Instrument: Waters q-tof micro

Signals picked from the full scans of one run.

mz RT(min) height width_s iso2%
870.755 7.61 1.3e4 15 -
215.180 7.61 1.3e4 3 -
714.619 7.64 2.2e4 2 13
896.771 7.65 2.1e4 11 -
820.739 7.68 6.5e4 6 25
794.724 7.69 7.9e4 3 18
799.679 7.70 2.1e4 3 16
768.709 7.71 3.2e4 3 17
846.755 7.71 6.5e4 7 26
851.710 7.72 2.0e4 6 19
974.817 7.72 1.8e4 5 -
825.695 7.72 1.8e4 5 18
953.759 7.75 1.6e4 4 -
948.802 7.75 4.6e4 4 -
872.770 7.75 5.4e4 9 29
877.726 7.75 1.8e4 9 24
922.785 7.76 6.3e4 3 -
927.741 7.76 2.2e4 3 -
943.716 7.76 1.3e4 3 -
896.769 7.78 2.6e4 2 -
716.633 7.79 2.3e4 2 18
369.352 7.80 8.3e4 3 5
690.618 7.81 1.2e4 2 14
955.773 7.83 1.4e4 7 -
950.817 7.84 4.1e4 7 -
834.754 7.84 1.4e4 6 -
808.739 7.84 1.2e4 4 -
860.770 7.85 1.3e4 7 -
1010.851 7.86 5.8e4 3 23
929.758 7.86 3.0e4 4 25
984.835 7.86 9.9e4 3 22
945.732 7.86 2.5e4 4 33
924.802 7.87 1.0e5 4 29
965.829 7.87 1.8e4 4 29
977.836 7.87 1.3e4 12 -
939.815 7.89 1.9e4 4 -
898.786 7.89 1.1e5 3 -
919.717 7.89 2.5e4 3 -
903.743 7.90 3.0e4 3 -
877.728 7.90 1.1e4 2 -
873.775 7.91 2.1e4 3 -
976.834 7.94 1.7e4 11 -
869.700 7.95 2.2e4 6 -
889.798 7.96 2.6e4 6 24
853.727 7.96 5.5e4 5 20
848.771 7.96 2.7e5 5 23
864.786 7.97 1.2e4 3 11
822.755 7.98 2.1e5 3 18
827.710 7.98 4.0e4 3 18
843.685 7.98 1.5e4 4 27
877.801 7.98 1.9e4 5 -
915.814 7.98 2.3e4 9 26
874.787 7.99 2.5e5 5 25
902.811 7.99 4.1e4 7 -
796.739 7.99 6.7e4 2 16
879.742 7.99 4.6e4 6 -
801.696 7.99 1.2e4 2 22
895.716 8.00 2.1e4 9 29
921.731 8.02 1.8e4 8 -
905.759 8.03 3.2e4 7 -
900.802 8.03 1.2e5 7 -
941.829 8.03 1.7e4 8 -
906.763 8.04 2.0e4 8 -
369.353 8.06 6.0e4 9 5
718.650 8.06 2.8e4 3 17
952.833 8.06 6.3e4 7 37
957.790 8.06 1.8e4 7 28
926.818 8.08 1.1e5 4 -
931.774 8.08 3.4e4 4 -
967.846 8.08 1.7e4 4 25
947.748 8.08 2.1e4 4 33
888.802 8.09 2.5e4 6 -
862.787 8.09 4.2e4 4 -
978.849 8.10 1.9e4 4 -
867.744 8.10 1.1e4 4 28
836.771 8.10 3.2e4 3 21
1038.884 8.11 1.7e4 3 24
1012.867 8.12 2.6e4 3 25
810.755 8.13 1.2e4 2 18
914.817 8.17 1.3e4 8 -
907.773 8.19 4.1e4 6 24
923.746 8.19 2.8e4 5 27
943.843 8.19 2.7e4 5 -
917.828 8.21 4.8e4 4 -
930.842 8.21 2.8e4 8 -
902.817 8.21 2.8e5 5 33
881.757 8.22 7.8e4 5 22
897.731 8.22 4.5e4 4 27
876.801 8.22 6.6e5 3 22
919.834 8.22 1.2e4 4 8
884.799 8.23 1.1e4 3 -
891.813 8.23 4.1e4 3 21
850.786 8.24 5.7e5 3 19
871.716 8.24 3.3e4 3 30
855.741 8.24 7.2e4 3 18
824.770 8.25 2.0e5 2 17
845.701 8.25 1.1e4 2 25
829.726 8.26 3.9e4 2 15
369.352 8.28 1.3e5 3 5
668.635 8.28 1.2e4 2 13
